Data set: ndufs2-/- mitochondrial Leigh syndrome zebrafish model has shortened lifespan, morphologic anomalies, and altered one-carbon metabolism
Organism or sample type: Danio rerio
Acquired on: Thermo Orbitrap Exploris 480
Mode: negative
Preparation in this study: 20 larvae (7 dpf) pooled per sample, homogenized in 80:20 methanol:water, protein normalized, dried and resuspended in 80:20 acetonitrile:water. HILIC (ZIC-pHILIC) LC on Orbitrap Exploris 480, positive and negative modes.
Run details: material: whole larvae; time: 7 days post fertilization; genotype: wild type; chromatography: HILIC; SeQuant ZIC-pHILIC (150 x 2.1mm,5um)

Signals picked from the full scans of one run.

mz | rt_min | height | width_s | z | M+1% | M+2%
371.231 | 3.90 | 3.2e5 | 40 | - | - | -
221.051 | 3.90 | 1.6e5 | 29 | - | - | -
146.966 | 3.92 | 1.4e5 | 53 | - | - | -
134.895 | 3.92 | 1.4e5 | 21 | - | - | -
108.902 | 3.95 | 1.6e5 | 46 | - | - | -
207.951 | 3.97 | 1.1e5 | 44 | - | - | -
220.048 | 4.00 | 1.5e6 | 33 | - | - | -
300.194 | 4.00 | 9.3e5 | 49 | - | - | -
215.141 | 4.00 | 3.6e5 | 26 | - | - | -
151.040 | 4.00 | 2.2e5 | 31 | - | - | -
193.001 | 4.00 | 1.5e5 | 60 | - | - | -
118.059 | 4.02 | 4.3e5 | 33 | - | - | -
283.269 | 4.04 | 1.5e5 | 44 | - | - | -
183.007 | 4.04 | 1.4e5 | 20 | - | - | -
238.059 | 4.04 | 1.4e5 | 33 | - | - | -
183.007 | 4.14 | 1.2e5 | 13 | - | - | -
80.965 | 4.23 | 1.1e5 | 17 | - | - | -
101.061 | 4.26 | 1.3e5 | 52 | - | - | -
133.992 | 4.28 | 2.0e6 | 17 | 1 | 4 | 4
134.048 | 4.28 | 1.1e6 | 29 | 1 | 7 | -
189.077 | 4.28 | 2.1e5 | 40 | - | - | -
133.051 | 4.28 | 1.9e5 | 24 | - | - | -
309.096 | 4.31 | 4.4e5 | 29 | - | - | -
204.053 | 4.33 | 2.6e5 | 21 | - | - | -
326.111 | 4.38 | 6.6e5 | 27 | - | - | -
266.090 | 4.38 | 2.8e5 | 29 | - | - | -
257.240 | 4.38 | 2.2e5 | 44 | - | - | -
285.272 | 4.38 | 2.0e5 | 17 | - | - | -
152.018 | 4.40 | 2.0e5 | 14 | - | - | -
302.067 | 4.42 | 1.6e6 | 30 | 1 | 12 | 31
190.055 | 4.42 | 6.0e5 | 43 | - | - | -
502.289 | 4.42 | 1.8e5 | 30 | - | - | -
254.992 | 4.42 | 1.6e5 | 64 | - | - | -
83.050 | 4.42 | 1.4e5 | 23 | - | - | -
741.904 | 4.45 | 3.0e5 | 13 | 2 | 92 | -
465.323 | 4.45 | 2.2e5 | 19 | - | - | -
257.176 | 4.45 | 1.6e5 | 34 | - | - | -
210.018 | 4.45 | 1.5e5 | 17 | - | - | -
375.171 | 4.47 | 1.2e6 | 73 | - | - | -
281.061 | 4.47 | 1.9e5 | 26 | - | - | -
224.166 | 4.47 | 1.6e5 | 19 | - | - | -
211.098 | 4.47 | 1.6e5 | 70 | - | - | -
329.086 | 4.47 | 1.3e5 | 19 | - | - | -
519.261 | 4.50 | 2.0e5 | 10 | - | - | -
739.907 | 4.50 | 1.2e5 | 17 | - | - | -
147.067 | 4.52 | 8.9e5 | 16 | 1 | 8 | -
357.215 | 4.52 | 4.7e5 | 20 | 1 | 20 | -
401.241 | 4.52 | 3.8e5 | 17 | 1 | 20 | -
611.381 | 4.52 | 3.2e5 | 19 | 1 | 36 | -
151.007 | 4.52 | 2.4e5 | 13 | - | - | -
273.110 | 4.52 | 2.4e5 | 17 | - | - | -
259.130 | 4.52 | 1.9e5 | 23 | - | - | -
247.119 | 4.52 | 1.5e5 | 30 | - | - | -
561.272 | 4.52 | 1.4e5 | 13 | - | - | -
472.242 | 4.52 | 1.3e5 | 19 | - | - | -
258.008 | 4.52 | 1.2e5 | 10 | - | - | -
720.899 | 4.55 | 8.8e5 | 14 | 2 | 73 | -
523.256 | 4.55 | 3.1e5 | 13 | 1 | 29 | -
398.214 | 4.55 | 1.5e5 | 13 | - | - | -
417.236 | 4.55 | 1.1e5 | 13 | - | - | -
482.255 | 4.57 | 3.9e5 | 24 | 2 | 76 | -
280.087 | 4.57 | 2.8e5 | 14 | - | - | -
334.145 | 4.57 | 1.9e5 | 20 | - | - | -
160.936 | 4.57 | 1.7e5 | 67 | - | - | -
480.240 | 4.57 | 1.6e5 | 29 | 2 | 58 | -
227.141 | 4.57 | 1.6e5 | 22 | - | - | -
484.279 | 4.57 | 1.4e5 | 9 | - | - | -
389.187 | 4.57 | 1.4e5 | 20 | - | - | -
145.015 | 4.59 | 1.4e6 | 4 | - | - | -
201.125 | 4.59 | 5.7e5 | 10 | - | - | -
84.951 | 4.59 | 5.0e5 | 6 | - | - | -
261.135 | 4.59 | 2.9e5 | 13 | - | - | -
481.248 | 4.59 | 2.9e5 | 29 | - | - | -
387.226 | 4.59 | 2.8e5 | 22 | - | - | -
373.210 | 4.59 | 2.7e5 | 12 | - | - | -
136.992 | 4.59 | 2.5e5 | 9 | - | - | -
343.199 | 4.59 | 2.4e5 | 13 | - | - | -
353.128 | 4.59 | 2.1e5 | 19 | - | - | -
458.263 | 4.59 | 1.8e5 | 20 | - | - | -
232.029 | 4.59 | 1.8e5 | 10 | - | - | -
345.069 | 4.59 | 1.7e5 | 13 | - | - | -
295.123 | 4.59 | 1.6e5 | 19 | - | - | -
366.215 | 4.59 | 1.5e5 | 13 | - | - | -
234.081 | 4.62 | 7.7e5 | 16 | - | - | -
85.030 | 4.62 | 7.4e5 | 14 | - | - | -
186.114 | 4.62 | 4.9e5 | 14 | - | - | -
728.896 | 4.62 | 2.0e5 | 17 | 2 | 60 | -
444.247 | 4.62 | 1.6e5 | 23 | - | - | -
223.021 | 4.62 | 1.4e5 | 36 | - | - | -
468.240 | 4.62 | 1.3e5 | 20 | - | - | -
164.058 | 4.64 | 1.0e6 | 7 | - | - | -
177.023 | 4.64 | 6.0e5 | 6 | - | - | -
295.082 | 4.67 | 1.7e6 | 6 | - | - | -
243.063 | 4.67 | 1.6e6 | 6 | - | - | -
156.991 | 4.67 | 1.4e6 | 59 | - | - | -
167.932 | 4.67 | 4.6e5 | 11 | - | - | -
172.031 | 4.67 | 2.7e5 | 13 | - | - | -
233.954 | 4.67 | 1.8e5 | 9 | - | - | -
169.929 | 4.67 | 1.7e5 | 23 | - | - | -
190.895 | 4.69 | 1.8e6 | 6 | - | - | -
